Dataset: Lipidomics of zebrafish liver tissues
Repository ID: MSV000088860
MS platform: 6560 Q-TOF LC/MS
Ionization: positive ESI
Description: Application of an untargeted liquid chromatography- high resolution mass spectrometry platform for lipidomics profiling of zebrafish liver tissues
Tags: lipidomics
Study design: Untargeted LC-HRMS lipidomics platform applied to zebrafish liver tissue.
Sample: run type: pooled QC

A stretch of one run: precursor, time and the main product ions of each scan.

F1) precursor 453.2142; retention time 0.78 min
| m/z | rel. int. |
|---|---|
| 81.0336 | 12 |
| 114.0923 | 21 |
| 210.1467 | 31 |
| 251.1320 | 9 |
| 253.1357 | 11 |
| 268.2111 | 9 |
| 281.1287 | 9 |
| 389.8050 | 29 |
| 408.2297 | 14 |
| 435.3346 | 9 |
| 439.3446 | 10 |
| 444.8369 | 41 |
| 445.3482 | 8 |
| 453.2086 | 100 |

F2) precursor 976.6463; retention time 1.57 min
| m/z | rel. int. |
|---|---|
| 508.2927 | 100 |
| 867.4086 | 3 |
| 910.2765 | 7 |
| 945.1838 | 19 |
| 946.5198 | 27 |
| 946.8049 | 6 |

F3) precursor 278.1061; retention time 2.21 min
| m/z | rel. int. |
|---|---|
| 98.9727 | 22 |
| 102.9657 | 100 |
| 201.0446 | 91 |

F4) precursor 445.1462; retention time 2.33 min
| m/z | rel. int. |
|---|---|
| 135.0769 | 2 |
| 149.0204 | 3 |
| 193.0471 | 3 |
| 219.0634 | 5 |
| 341.0659 | 19 |
| 385.0908 | 63 |
| 429.1180 | 100 |

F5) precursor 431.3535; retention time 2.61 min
| m/z | rel. int. |
|---|---|
| 114.1303 | 13 |
| 168.1753 | 10 |
| 217.1560 | 11 |
| 230.2021 | 10 |
| 240.0981 | 13 |
| 245.2188 | 13 |
| 247.1629 | 12 |
| 299.2643 | 9 |
| 324.2721 | 20 |
| 359.2848 | 11 |
| 360.2911 | 100 |
| 361.2961 | 23 |
| 378.3011 | 17 |
| 379.3076 | 10 |

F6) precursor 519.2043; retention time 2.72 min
| m/z | rel. int. |
|---|---|
| 106.0866 | 15 |
| 123.0398 | 11 |
| 376.9151 | 9 |
| 437.1946 | 100 |
| 438.1943 | 12 |
| 459.1730 | 6 |

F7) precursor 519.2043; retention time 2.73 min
| m/z | rel. int. |
|---|---|
| 88.0772 | 6 |
| 251.1816 | 3 |
| 437.1937 | 100 |
| 438.1984 | 20 |
| 501.3155 | 5 |
| 502.3247 | 7 |

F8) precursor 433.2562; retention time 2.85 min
| m/z | rel. int. |
|---|---|
| 104.9889 | 19 |
| 119.0854 | 100 |
| 120.0881 | 43 |
| 133.0637 | 20 |
| 147.0854 | 8 |
| 165.0905 | 29 |
| 175.1091 | 41 |
| 176.1165 | 19 |
| 179.1049 | 12 |
| 179.1698 | 16 |
| 186.9948 | 15 |
| 281.1710 | 16 |
| 384.2186 | 11 |
| 416.1551 | 17 |

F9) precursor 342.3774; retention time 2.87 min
| m/z | rel. int. |
|---|---|
| 67.0563 | 8 |
| 71.0502 | 10 |
| 113.0958 | 6 |
| 151.1468 | 10 |
| 171.1164 | 6 |
| 181.0859 | 6 |
| 191.1059 | 9 |
| 191.1362 | 7 |
| 199.1464 | 9 |
| 240.2310 | 100 |
| 267.1217 | 7 |
| 295.1140 | 9 |

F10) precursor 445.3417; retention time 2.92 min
| m/z | rel. int. |
|---|---|
| 72.0793 | 16 |
| 100.1109 | 17 |
| 105.9966 | 11 |
| 123.0815 | 15 |
| 139.1089 | 9 |
| 223.0984 | 20 |
| 237.1106 | 14 |
| 280.2312 | 11 |
| 307.1935 | 20 |
| 373.2995 | 18 |
| 374.3052 | 100 |
| 392.3169 | 75 |
| 409.3322 | 8 |
| 445.3427 | 35 |

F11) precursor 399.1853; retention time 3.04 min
| m/z | rel. int. |
|---|---|
| 95.0483 | 36 |
| 113.0593 | 12 |
| 133.0639 | 42 |
| 133.0854 | 30 |
| 150.0868 | 29 |
| 225.0702 | 31 |
| 233.1171 | 45 |
| 239.2572 | 13 |
| 241.1753 | 15 |
| 288.1606 | 13 |
| 319.2286 | 8 |
| 331.2300 | 10 |
| 358.0652 | 16 |
| 399.1798 | 100 |

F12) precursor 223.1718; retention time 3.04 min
| m/z | rel. int. |
|---|---|
| 125.0591 | 25 |
| 149.0461 | 16 |
| 160.1113 | 16 |
| 191.0014 | 38 |
| 207.0302 | 100 |
| 208.0310 | 5 |
| 223.1685 | 41 |

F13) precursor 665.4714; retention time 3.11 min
| m/z | rel. int. |
|---|---|
| 83.0837 | 17 |
| 87.0448 | 24 |
| 177.1100 | 7 |
| 339.1597 | 12 |
| 341.3070 | 6 |
| 347.2643 | 8 |
| 371.1612 | 11 |
| 377.2660 | 14 |
| 447.2699 | 15 |
| 465.3376 | 10 |
| 616.3757 | 12 |
| 648.4336 | 19 |
| 656.9001 | 6 |
| 665.4655 | 100 |

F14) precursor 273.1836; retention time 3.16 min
| m/z | rel. int. |
|---|---|
| 81.0712 | 3 |
| 97.0639 | 21 |
| 135.0815 | 29 |
| 199.1448 | 8 |
| 255.1748 | 8 |
| 255.2484 | 6 |
| 273.1845 | 100 |

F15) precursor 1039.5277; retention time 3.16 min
| m/z | rel. int. |
|---|---|
| 184.0764 | 12 |
| 221.1136 | 8 |
| 309.1664 | 16 |
| 540.3141 | 9 |
| 771.5555 | 14 |
| 959.5840 | 10 |
| 1039.5159 | 100 |

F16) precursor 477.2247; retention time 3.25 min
| m/z | rel. int. |
|---|---|
| 105.0310 | 54 |
| 124.9954 | 50 |
| 133.0834 | 100 |
| 197.0755 | 69 |
| 209.1134 | 75 |
| 227.1024 | 68 |
| 305.2712 | 27 |
| 337.2610 | 32 |
| 395.2707 | 27 |
| 433.1806 | 16 |

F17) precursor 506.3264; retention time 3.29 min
| m/z | rel. int. |
|---|---|
| 104.1054 | 70 |
| 105.0714 | 16 |
| 151.0748 | 7 |
| 165.0906 | 37 |
| 184.0734 | 19 |
| 267.1791 | 14 |
| 319.2830 | 5 |
| 385.1709 | 15 |
| 425.2738 | 8 |
| 447.1735 | 13 |
| 488.3115 | 21 |
| 489.3168 | 8 |
| 489.3593 | 16 |
| 506.3236 | 100 |

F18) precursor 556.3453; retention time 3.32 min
| m/z | rel. int. |
|---|---|
| 60.0792 | 16 |
| 104.1056 | 100 |
| 125.0581 | 23 |
| 133.0876 | 43 |
| 157.0840 | 33 |
| 177.1113 | 23 |
| 336.2546 | 22 |
| 371.2277 | 43 |
| 393.2388 | 26 |
| 400.7971 | 24 |
| 406.2460 | 37 |
| 538.3260 | 22 |
| 539.4183 | 35 |
| 540.4108 | 15 |

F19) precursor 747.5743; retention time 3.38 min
| m/z | rel. int. |
|---|---|
| 73.0636 | 54 |
| 89.0607 | 100 |
| 112.1225 | 59 |
| 184.0748 | 27 |
| 283.2019 | 50 |
| 312.2968 | 24 |
| 444.1835 | 74 |
| 461.2054 | 25 |
| 486.2972 | 45 |
| 547.3264 | 99 |
| 584.3104 | 25 |
| 644.9717 | 25 |
| 678.1630 | 45 |
| 730.5377 | 67 |

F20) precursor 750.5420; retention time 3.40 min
| m/z | rel. int. |
|---|---|
| 87.0440 | 23 |
| 516.5925 | 2 |
| 586.2972 | 8 |
| 590.3195 | 4 |
| 660.3386 | 15 |
| 750.5343 | 100 |

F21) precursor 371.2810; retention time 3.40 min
| m/z | rel. int. |
|---|---|
| 73.0447 | 9 |
| 159.1198 | 6 |
| 268.2639 | 12 |
| 279.1883 | 9 |
| 339.0404 | 9 |
| 355.0648 | 8 |
| 371.2776 | 100 |

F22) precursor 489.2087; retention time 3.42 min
| m/z | rel. int. |
|---|---|
| 85.1003 | 13 |
| 141.0891 | 13 |
| 209.0786 | 4 |
| 247.2408 | 9 |
| 303.2266 | 9 |
| 430.2709 | 15 |
| 472.2896 | 5 |
| 489.2043 | 100 |

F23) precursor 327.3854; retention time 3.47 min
| m/z | rel. int. |
|---|---|
| 121.1016 | 7 |
| 159.1169 | 11 |
| 163.0728 | 3 |
| 175.1494 | 12 |
| 186.2204 | 6 |
| 195.0998 | 5 |
| 257.1525 | 5 |
| 291.2088 | 6 |
| 309.2256 | 12 |
| 327.3825 | 100 |

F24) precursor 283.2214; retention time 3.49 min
| m/z | rel. int. |
|---|---|
| 123.0813 | 12 |
| 224.1418 | 7 |
| 242.1506 | 100 |
| 265.1926 | 37 |
| 267.0058 | 6 |

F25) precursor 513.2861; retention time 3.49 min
| m/z | rel. int. |
|---|---|
| 89.0610 | 66 |
| 97.1042 | 9 |
| 133.0833 | 9 |
| 178.1137 | 14 |
| 327.2051 | 3 |
| 328.2089 | 7 |
| 337.2187 | 14 |
| 432.1617 | 24 |
| 453.3639 | 22 |
| 496.3941 | 83 |
| 513.2812 | 100 |

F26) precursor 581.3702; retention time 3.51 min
| m/z | rel. int. |
|---|---|
| 179.1425 | 51 |
| 184.0710 | 86 |
| 185.0757 | 31 |
| 221.1312 | 100 |
| 261.1638 | 25 |
| 277.2184 | 21 |
| 283.1499 | 31 |
| 295.1618 | 72 |
| 304.1306 | 21 |
| 321.0824 | 34 |
| 401.2448 | 18 |
| 466.2988 | 25 |
| 563.2997 | 28 |
| 564.6935 | 29 |

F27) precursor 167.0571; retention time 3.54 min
| m/z | rel. int. |
|---|---|
| 67.9238 | 4 |
| 107.0862 | 13 |
| 133.0130 | 28 |
| 149.0452 | 100 |

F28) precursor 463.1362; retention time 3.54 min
| m/z | rel. int. |
|---|---|
| 64.9779 | 5 |
| 73.0473 | 9 |
| 149.0439 | 13 |
| 150.0464 | 4 |
| 207.0326 | 38 |
| 223.0631 | 45 |
| 224.0611 | 7 |
| 250.9657 | 6 |
| 266.9977 | 20 |
| 281.0514 | 100 |
| 282.0514 | 15 |
| 341.0179 | 5 |
| 342.0166 | 6 |
| 355.0685 | 12 |

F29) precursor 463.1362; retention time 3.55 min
| m/z | rel. int. |
|---|---|
| 149.0452 | 42 |
| 164.9868 | 5 |
| 207.0335 | 10 |
| 223.0631 | 100 |
| 224.0644 | 5 |
| 266.9979 | 8 |
| 281.0505 | 83 |
| 282.0533 | 10 |
| 297.0818 | 43 |
| 298.0825 | 6 |
| 355.0692 | 54 |
| 356.0658 | 6 |
| 371.1036 | 10 |
| 429.0893 | 7 |

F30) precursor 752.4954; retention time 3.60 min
| m/z | rel. int. |
|---|---|
| 60.0805 | 25 |
| 157.0871 | 15 |
| 184.0749 | 100 |
| 341.2980 | 15 |
| 425.3095 | 25 |
| 518.3204 | 31 |
| 590.2177 | 12 |
| 600.3181 | 11 |
| 601.3307 | 13 |

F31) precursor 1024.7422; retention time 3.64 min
| m/z | rel. int. |
|---|---|
| 104.1072 | 8 |
| 184.0751 | 3 |
| 496.3393 | 13 |
| 518.3278 | 10 |
| 519.3200 | 4 |
| 520.3186 | 3 |
| 529.3994 | 9 |
| 544.3301 | 3 |
| 545.3455 | 4 |
| 633.5037 | 2 |
| 907.5851 | 1 |
| 1013.6472 | 5 |
| 1024.7328 | 100 |

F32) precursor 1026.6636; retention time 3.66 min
| m/z | rel. int. |
|---|---|
| 86.0956 | 22 |
| 104.1052 | 48 |
| 459.2508 | 19 |
| 496.3402 | 14 |
| 497.3448 | 13 |
| 518.3226 | 100 |
| 519.3215 | 21 |
| 530.4081 | 28 |
| 531.3083 | 10 |
| 544.3399 | 9 |
| 544.3961 | 19 |
| 551.3851 | 25 |
| 1013.6548 | 24 |
| 1014.6590 | 7 |

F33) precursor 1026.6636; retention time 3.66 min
| m/z | rel. int. |
|---|---|
| 104.1058 | 26 |
| 478.3366 | 21 |
| 518.3197 | 100 |
| 529.4001 | 15 |
| 530.4004 | 43 |
| 532.3191 | 13 |
| 544.3373 | 37 |
| 551.3756 | 21 |
| 574.3491 | 15 |
| 632.4948 | 15 |
| 777.4717 | 13 |
| 994.5751 | 22 |
| 1013.6512 | 79 |
| 1014.6624 | 23 |

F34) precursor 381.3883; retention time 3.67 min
| m/z | rel. int. |
|---|---|
| 252.0928 | 24 |
| 281.1536 | 40 |
| 381.3880 | 100 |

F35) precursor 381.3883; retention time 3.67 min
| m/z | rel. int. |
|---|---|
| 89.0592 | 11 |
| 99.0441 | 6 |
| 149.0550 | 13 |
| 225.1268 | 6 |
| 320.1966 | 10 |
| 364.3126 | 4 |
| 381.3851 | 100 |

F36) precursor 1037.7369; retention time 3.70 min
| m/z | rel. int. |
|---|---|
| 104.1072 | 10 |
| 492.3123 | 4 |
| 551.3820 | 100 |
| 552.3858 | 19 |
| 915.6360 | 3 |

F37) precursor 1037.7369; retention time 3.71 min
| m/z | rel. int. |
|---|---|
| 104.1062 | 5 |
| 492.3058 | 5 |
| 544.3324 | 4 |
| 551.3822 | 100 |
| 552.2571 | 3 |
| 552.3384 | 4 |
| 552.3822 | 16 |

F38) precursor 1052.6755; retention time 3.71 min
| m/z | rel. int. |
|---|---|
| 60.0801 | 27 |
| 104.1052 | 57 |
| 139.0720 | 13 |
| 184.0728 | 28 |
| 511.3913 | 9 |
| 523.3532 | 40 |
| 524.3550 | 8 |
| 531.4087 | 39 |
| 544.3388 | 67 |
| 546.1609 | 5 |
| 1052.6644 | 100 |

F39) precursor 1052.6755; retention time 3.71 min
| m/z | rel. int. |
|---|---|
| 487.3420 | 11 |
| 544.3419 | 13 |
| 565.3452 | 8 |
| 795.3430 | 4 |
| 1007.5854 | 9 |
| 1052.6639 | 100 |

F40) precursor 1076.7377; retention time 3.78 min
| m/z | rel. int. |
|---|---|
| 104.1070 | 11 |
| 124.9995 | 12 |
| 135.0817 | 13 |
| 438.2330 | 6 |
| 544.3336 | 14 |
| 590.3796 | 100 |
| 591.0637 | 9 |

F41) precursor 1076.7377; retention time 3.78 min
| m/z | rel. int. |
|---|---|
| 518.3159 | 12 |
| 532.3284 | 3 |
| 545.3351 | 4 |
| 590.3810 | 100 |
| 591.3846 | 6 |
| 819.4378 | 11 |
| 1060.5648 | 3 |

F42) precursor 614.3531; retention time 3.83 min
| m/z | rel. int. |
|---|---|
| 104.1041 | 4 |
| 105.0279 | 9 |
| 183.1007 | 10 |
| 184.0725 | 15 |
| 451.2195 | 5 |
| 471.2628 | 11 |
| 474.2587 | 5 |
| 492.3061 | 5 |
| 532.3342 | 100 |
| 544.2963 | 7 |
| 554.3159 | 15 |
| 555.2996 | 13 |
| 555.5200 | 4 |
| 597.4830 | 4 |

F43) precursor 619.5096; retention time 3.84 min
| m/z | rel. int. |
|---|---|
| 87.1092 | 20 |
| 104.1063 | 16 |
| 208.1633 | 16 |
| 245.1389 | 20 |
| 262.1790 | 100 |
| 266.1736 | 6 |
| 311.1449 | 8 |
| 344.9148 | 10 |
| 374.3009 | 48 |
| 437.2014 | 4 |
| 478.3587 | 13 |
| 531.3027 | 15 |
| 561.2938 | 7 |

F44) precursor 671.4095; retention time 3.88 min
| m/z | rel. int. |
|---|---|
| 71.0743 | 9 |
| 89.0595 | 8 |
| 181.0826 | 4 |
| 285.2780 | 4 |
| 347.1947 | 100 |
| 347.2578 | 6 |
| 348.2004 | 4 |
| 497.4006 | 10 |
| 507.1565 | 6 |
| 525.2701 | 6 |
| 531.3138 | 11 |
| 613.3454 | 18 |
| 654.4265 | 6 |
| 671.4003 | 87 |

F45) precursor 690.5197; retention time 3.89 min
| m/z | rel. int. |
|---|---|
| 73.0633 | 11 |
| 81.0693 | 4 |
| 89.0576 | 3 |
| 91.0526 | 6 |
| 199.1234 | 9 |
| 224.1574 | 3 |
| 301.1610 | 6 |
| 366.2983 | 2 |
| 398.2410 | 6 |
| 405.2088 | 9 |
| 476.2875 | 3 |
| 631.3546 | 4 |
| 685.2593 | 3 |
| 690.5144 | 100 |

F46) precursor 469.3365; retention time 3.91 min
| m/z | rel. int. |
|---|---|
| 62.0575 | 11 |
| 89.0585 | 36 |
| 90.0649 | 21 |
| 109.0989 | 23 |
| 174.0947 | 7 |
| 179.1067 | 15 |
| 280.2277 | 37 |
| 297.2934 | 4 |
| 328.2949 | 100 |
| 351.2486 | 5 |
| 451.2979 | 34 |
| 469.3420 | 25 |

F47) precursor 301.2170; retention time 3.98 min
| m/z | rel. int. |
|---|---|
| 62.0585 | 100 |
| 84.0801 | 6 |
| 95.0844 | 5 |
| 96.0869 | 20 |
| 284.9877 | 5 |
| 301.2126 | 28 |

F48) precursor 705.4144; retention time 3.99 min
| m/z | rel. int. |
|---|---|
| 89.0610 | 8 |
| 173.1309 | 10 |
| 184.0718 | 24 |
| 185.0772 | 12 |
| 266.9993 | 7 |
| 323.1952 | 100 |
| 324.1948 | 21 |
| 356.0663 | 11 |
| 373.0488 | 7 |
| 431.2249 | 28 |
| 538.2802 | 5 |
| 623.3920 | 18 |
| 624.3955 | 11 |
| 705.4129 | 27 |

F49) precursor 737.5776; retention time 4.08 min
| m/z | rel. int. |
|---|---|
| 184.0746 | 22 |
| 197.0768 | 39 |
| 301.2080 | 18 |
| 373.2098 | 30 |
| 386.8793 | 44 |
| 425.2131 | 28 |
| 535.2787 | 7 |
| 552.7811 | 16 |
| 737.5665 | 100 |

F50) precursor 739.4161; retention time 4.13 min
| m/z | rel. int. |
|---|---|
| 89.0584 | 44 |
| 177.1108 | 8 |
| 309.2812 | 23 |
| 329.1285 | 26 |
| 349.2721 | 10 |
| 369.1061 | 37 |
| 373.2052 | 29 |
| 389.1835 | 100 |
| 431.3017 | 5 |

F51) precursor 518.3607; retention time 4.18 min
| m/z | rel. int. |
|---|---|
| 104.1052 | 100 |
| 111.0831 | 7 |
| 221.0196 | 35 |
| 255.1224 | 17 |
| 265.1611 | 43 |
| 281.0417 | 8 |
| 307.2569 | 19 |
| 339.1730 | 23 |
| 341.0117 | 15 |
| 372.0608 | 31 |
| 382.2361 | 5 |
| 459.2444 | 49 |
| 459.2906 | 26 |
| 518.3636 | 79 |

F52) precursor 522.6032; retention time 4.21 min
| m/z | rel. int. |
|---|---|
| 71.0733 | 45 |
| 73.0273 | 28 |
| 97.0635 | 16 |
| 104.1047 | 6 |
| 184.0736 | 93 |
| 196.0786 | 22 |
| 311.2827 | 15 |
| 457.3799 | 30 |
| 522.5975 | 100 |

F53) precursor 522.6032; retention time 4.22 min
| m/z | rel. int. |
|---|---|
| 86.0967 | 99 |
| 104.1045 | 100 |
| 213.0021 | 28 |
| 329.1618 | 34 |
| 402.0306 | 8 |
| 417.0280 | 31 |
| 445.3552 | 21 |
| 492.2973 | 38 |
| 504.3489 | 29 |

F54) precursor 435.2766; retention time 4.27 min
| m/z | rel. int. |
|---|---|
| 73.0275 | 14 |
| 99.0769 | 20 |
| 104.9926 | 60 |
| 121.0978 | 33 |
| 138.0992 | 11 |
| 353.2669 | 100 |
| 354.2697 | 14 |
| 375.2478 | 17 |
| 376.2481 | 22 |

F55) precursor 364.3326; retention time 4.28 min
| m/z | rel. int. |
|---|---|
| 71.0851 | 19 |
| 89.0579 | 100 |
| 151.0955 | 10 |
| 307.1496 | 9 |
| 347.3139 | 7 |
| 348.3179 | 12 |

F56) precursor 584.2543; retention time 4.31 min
| m/z | rel. int. |
|---|---|
| 62.9811 | 6 |
| 81.0701 | 34 |
| 133.0856 | 20 |
| 147.0627 | 8 |
| 167.9787 | 10 |
| 213.1623 | 15 |
| 266.1744 | 5 |
| 282.0736 | 7 |
| 285.2806 | 13 |
| 364.2864 | 16 |
| 465.2358 | 19 |
| 498.2350 | 7 |
| 499.3622 | 10 |
| 526.2900 | 100 |

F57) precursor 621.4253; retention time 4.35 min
| m/z | rel. int. |
|---|---|
| 277.1055 | 100 |
| 281.1404 | 21 |
| 323.1824 | 32 |
| 328.2064 | 11 |
| 399.1984 | 18 |
| 403.3456 | 34 |
| 537.1628 | 33 |

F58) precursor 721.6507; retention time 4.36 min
| m/z | rel. int. |
|---|---|
| 222.1791 | 11 |
| 266.1686 | 14 |
| 269.1310 | 5 |
| 302.2180 | 7 |
| 336.3233 | 100 |
| 337.3277 | 20 |
| 362.2985 | 7 |
| 397.2786 | 6 |
| 425.2028 | 12 |
| 587.2997 | 11 |
| 623.1104 | 34 |
| 703.4095 | 18 |

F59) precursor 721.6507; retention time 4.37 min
| m/z | rel. int. |
|---|---|
| 117.0886 | 10 |
| 146.9840 | 22 |
| 221.1699 | 8 |
| 249.1683 | 5 |
| 283.2611 | 4 |
| 336.3255 | 100 |
| 362.3051 | 5 |
| 408.3079 | 15 |
| 461.9460 | 8 |
| 519.3012 | 4 |
| 573.3494 | 8 |

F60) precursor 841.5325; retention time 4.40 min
| m/z | rel. int. |
|---|---|
| 145.1214 | 16 |
| 326.2229 | 4 |
| 361.1945 | 12 |
| 393.2128 | 7 |
| 539.2244 | 11 |
| 841.5233 | 100 |

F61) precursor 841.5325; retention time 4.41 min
| m/z | rel. int. |
|---|---|
| 98.0651 | 5 |
| 315.3383 | 16 |
| 327.2740 | 2 |
| 358.0496 | 6 |
| 553.7774 | 8 |
| 623.3337 | 22 |
| 720.8562 | 8 |
| 759.4460 | 9 |
| 783.4460 | 11 |
| 841.5248 | 100 |

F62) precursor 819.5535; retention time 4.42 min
| m/z | rel. int. |
|---|---|
| 73.0629 | 31 |
| 119.0840 | 12 |
| 159.0363 | 6 |
| 345.1711 | 4 |
| 427.2404 | 17 |
| 459.2513 | 8 |
| 485.1585 | 9 |
| 517.3476 | 18 |
| 688.2786 | 4 |
| 739.5868 | 100 |
| 740.5836 | 31 |
| 802.4883 | 9 |

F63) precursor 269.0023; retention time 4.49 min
| m/z | rel. int. |
|---|---|
| 71.0864 | 16 |
| 104.9915 | 100 |
| 125.0586 | 14 |
| 151.1191 | 17 |
| 186.9963 | 11 |
| 219.1382 | 16 |

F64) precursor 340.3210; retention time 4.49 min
| m/z | rel. int. |
|---|---|
| 60.0809 | 59 |
| 71.0858 | 100 |
| 83.0836 | 62 |
| 95.0849 | 51 |
| 121.1022 | 28 |
| 123.0393 | 55 |
| 161.1321 | 61 |
| 273.2525 | 51 |

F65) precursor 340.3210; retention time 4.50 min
| m/z | rel. int. |
|---|---|
| 111.1192 | 72 |
| 125.0951 | 51 |
| 137.0591 | 100 |
| 155.1067 | 22 |
| 189.1613 | 80 |
| 193.0807 | 24 |
| 193.1591 | 36 |
| 210.1490 | 11 |
| 224.1974 | 48 |
| 236.0999 | 50 |

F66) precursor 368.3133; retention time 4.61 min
| m/z | rel. int. |
|---|---|
| 69.0691 | 6 |
| 91.0553 | 100 |
| 92.0581 | 11 |
| 101.0590 | 6 |
| 175.1447 | 5 |

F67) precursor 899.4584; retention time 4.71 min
| m/z | rel. int. |
|---|---|
| 98.9838 | 30 |
| 184.0712 | 100 |
| 185.0722 | 32 |
| 294.9513 | 24 |
| 389.1724 | 16 |
| 536.8206 | 49 |
| 612.7397 | 16 |
| 621.4089 | 14 |
| 756.2119 | 7 |
| 765.3669 | 8 |
| 822.4989 | 7 |
| 858.4106 | 11 |
| 877.5505 | 15 |

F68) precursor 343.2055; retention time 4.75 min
| m/z | rel. int. |
|---|---|
| 73.0638 | 61 |
| 89.0610 | 100 |
| 117.0710 | 42 |
| 123.0389 | 41 |
| 133.0631 | 48 |
| 135.0806 | 43 |
| 137.0551 | 36 |
| 137.1325 | 61 |
| 149.1354 | 80 |
| 159.1109 | 39 |
| 189.1655 | 42 |
| 195.1203 | 50 |
| 215.1779 | 40 |
| 255.1684 | 76 |

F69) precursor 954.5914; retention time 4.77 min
| m/z | rel. int. |
|---|---|
| 86.0970 | 3 |
| 400.9839 | 3 |
| 508.3030 | 12 |
| 569.3541 | 15 |
| 706.6512 | 24 |
| 732.4366 | 5 |
| 771.5161 | 93 |
| 771.9450 | 20 |
| 846.3648 | 8 |
| 895.5083 | 73 |
| 896.5110 | 12 |
| 897.1206 | 5 |
| 954.5826 | 100 |

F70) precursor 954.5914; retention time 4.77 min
| m/z | rel. int. |
|---|---|
| 86.0945 | 8 |
| 771.5154 | 8 |
| 895.4907 | 5 |
| 896.5164 | 5 |
| 936.9344 | 4 |
| 937.4147 | 4 |
| 954.5795 | 100 |

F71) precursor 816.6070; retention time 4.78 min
| m/z | rel. int. |
|---|---|
| 199.1420 | 10 |
| 225.1869 | 6 |
| 329.2085 | 5 |
| 431.4245 | 4 |
| 491.1888 | 16 |
| 665.5822 | 19 |
| 683.5951 | 100 |
| 684.5928 | 30 |
| 701.6112 | 12 |
| 702.6084 | 21 |
| 732.4461 | 5 |
| 736.6454 | 18 |
| 737.6491 | 4 |
| 758.4504 | 5 |

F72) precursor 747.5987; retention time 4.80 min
| m/z | rel. int. |
|---|---|
| 86.0947 | 5 |
| 184.0726 | 12 |
| 298.3447 | 6 |
| 385.1705 | 5 |
| 391.4174 | 5 |
| 443.1400 | 2 |
| 498.2548 | 8 |
| 607.4943 | 3 |
| 618.3289 | 8 |
| 631.4652 | 6 |
| 689.4288 | 5 |
| 747.5913 | 100 |

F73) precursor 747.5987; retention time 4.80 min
| m/z | rel. int. |
|---|---|
| 310.9225 | 5 |
| 441.3022 | 12 |
| 443.2245 | 12 |
| 444.1514 | 4 |
| 463.3159 | 8 |
| 475.0072 | 15 |
| 562.3597 | 13 |
| 689.4166 | 16 |
| 747.5903 | 100 |

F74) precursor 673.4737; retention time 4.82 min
| m/z | rel. int. |
|---|---|
| 178.1178 | 2 |
| 231.1704 | 6 |
| 243.2883 | 6 |
| 273.1417 | 9 |
| 468.3738 | 9 |
| 510.1560 | 4 |
| 554.3229 | 4 |
| 655.5002 | 6 |
| 656.2409 | 5 |
| 673.4653 | 100 |

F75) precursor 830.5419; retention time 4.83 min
| m/z | rel. int. |
|---|---|
| 139.0745 | 25 |
| 183.1033 | 26 |
| 207.9954 | 26 |
| 689.5128 | 10 |
| 751.5634 | 14 |
| 771.4412 | 13 |
| 830.5314 | 100 |

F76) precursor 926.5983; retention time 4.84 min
| m/z | rel. int. |
|---|---|
| 299.3544 | 46 |
| 318.1781 | 93 |
| 412.2568 | 12 |
| 649.5049 | 31 |
| 676.3848 | 30 |
| 743.5135 | 36 |
| 851.4595 | 6 |
| 867.5023 | 100 |
| 909.7010 | 21 |

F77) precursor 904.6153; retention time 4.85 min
| m/z | rel. int. |
|---|---|
| 184.0736 | 79 |
| 338.2709 | 18 |
| 359.2588 | 21 |
| 529.2629 | 9 |
| 600.4017 | 8 |
| 904.6105 | 100 |

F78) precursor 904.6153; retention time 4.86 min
| m/z | rel. int. |
|---|---|
| 145.1009 | 100 |
| 164.0750 | 51 |
| 357.2364 | 21 |
| 644.4761 | 70 |
| 712.4813 | 30 |
| 766.4454 | 30 |
| 809.7990 | 40 |
| 819.5226 | 42 |
| 820.5131 | 45 |

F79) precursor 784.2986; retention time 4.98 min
| m/z | rel. int. |
|---|---|
| 100.1140 | 100 |
| 135.0603 | 32 |
| 253.1417 | 26 |
| 265.1105 | 15 |
| 537.0235 | 23 |
| 599.5016 | 10 |
| 724.1093 | 36 |
| 729.9342 | 24 |

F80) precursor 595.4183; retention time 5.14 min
| m/z | rel. int. |
|---|---|
| 123.1184 | 11 |
| 147.1041 | 13 |
| 177.1102 | 13 |
| 311.2577 | 8 |
| 312.2593 | 8 |
| 336.3165 | 7 |
| 350.2347 | 25 |
| 355.0735 | 9 |
| 411.9825 | 8 |
| 465.2039 | 7 |
| 492.0429 | 7 |
| 514.2861 | 10 |
| 579.4852 | 9 |
| 595.4109 | 100 |

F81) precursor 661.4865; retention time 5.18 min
| m/z | rel. int. |
|---|---|
| 87.0437 | 28 |
| 89.0573 | 39 |
| 127.1127 | 11 |
| 140.0703 | 37 |
| 165.1304 | 59 |
| 169.0868 | 78 |
| 184.0760 | 100 |
| 209.1479 | 82 |
| 403.9780 | 47 |
| 440.0622 | 39 |
| 475.2881 | 38 |
| 603.4343 | 20 |
| 643.4934 | 23 |

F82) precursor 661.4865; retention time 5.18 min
| m/z | rel. int. |
|---|---|
| 90.0613 | 87 |
| 99.0479 | 75 |
| 267.1614 | 58 |
| 313.1559 | 27 |
| 316.2144 | 41 |
| 369.2614 | 88 |
| 383.3085 | 36 |
| 523.8925 | 100 |
| 579.8197 | 90 |
| 643.3475 | 83 |
| 644.4521 | 89 |

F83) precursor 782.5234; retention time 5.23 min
| m/z | rel. int. |
|---|---|
| 73.0624 | 4 |
| 81.0679 | 4 |
| 103.0740 | 13 |
| 184.0722 | 100 |
| 185.0762 | 12 |
| 222.7488 | 3 |
| 385.3619 | 6 |
| 393.2457 | 5 |
| 723.4500 | 9 |
| 765.5852 | 13 |
| 782.5168 | 23 |

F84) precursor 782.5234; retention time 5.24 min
| m/z | rel. int. |
|---|---|
| 184.0748 | 77 |
| 723.4427 | 3 |
| 723.4904 | 18 |
| 782.5245 | 100 |

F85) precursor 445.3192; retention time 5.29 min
| m/z | rel. int. |
|---|---|
| 119.0846 | 9 |
| 132.1370 | 14 |
| 191.1430 | 7 |
| 217.1165 | 5 |
| 299.2581 | 6 |
| 335.2933 | 3 |
| 355.2591 | 14 |
| 428.3638 | 11 |
| 445.3136 | 100 |

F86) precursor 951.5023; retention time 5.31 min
| m/z | rel. int. |
|---|---|
| 286.9933 | 10 |
| 540.3942 | 5 |
| 745.3407 | 5 |
| 869.5377 | 8 |
| 951.4957 | 100 |

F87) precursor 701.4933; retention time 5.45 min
| m/z | rel. int. |
|---|---|
| 129.0523 | 9 |
| 133.0833 | 7 |
| 257.0998 | 6 |
| 269.0338 | 8 |
| 308.2868 | 6 |
| 339.1401 | 4 |
| 371.0990 | 36 |
| 401.9856 | 7 |
| 429.0898 | 40 |
| 433.0819 | 9 |
| 620.1215 | 14 |
| 684.6021 | 26 |
| 684.9999 | 5 |
| 701.4856 | 100 |

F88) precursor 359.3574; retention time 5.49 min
| m/z | rel. int. |
|---|---|
| 65.0384 | 3 |
| 91.0538 | 100 |
| 268.2999 | 79 |

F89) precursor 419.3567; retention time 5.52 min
| m/z | rel. int. |
|---|---|
| 71.0862 | 29 |
| 72.0886 | 11 |
| 92.0564 | 19 |
| 95.0832 | 4 |
| 141.0527 | 7 |
| 149.0235 | 100 |
| 153.0545 | 46 |
| 155.0643 | 7 |
| 203.1397 | 6 |
| 271.0906 | 7 |
| 347.3007 | 3 |
| 419.3521 | 14 |

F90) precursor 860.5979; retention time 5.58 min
| m/z | rel. int. |
|---|---|
| 86.0947 | 6 |
| 184.0745 | 21 |
| 255.2123 | 4 |
| 313.2736 | 11 |
| 431.2258 | 7 |
| 443.1786 | 9 |
| 599.5010 | 20 |
| 600.5068 | 72 |
| 601.5104 | 7 |
| 802.5362 | 100 |
| 803.5485 | 33 |

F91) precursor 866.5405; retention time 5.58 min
| m/z | rel. int. |
|---|---|
| 86.0971 | 4 |
| 184.0726 | 48 |
| 214.1390 | 4 |
| 385.2670 | 10 |
| 540.2906 | 5 |
| 622.2697 | 3 |
| 688.4161 | 7 |
| 729.1344 | 4 |
| 805.5494 | 4 |
| 808.4312 | 5 |
| 808.5681 | 6 |
| 848.5743 | 3 |
| 849.5854 | 6 |
| 866.5340 | 100 |
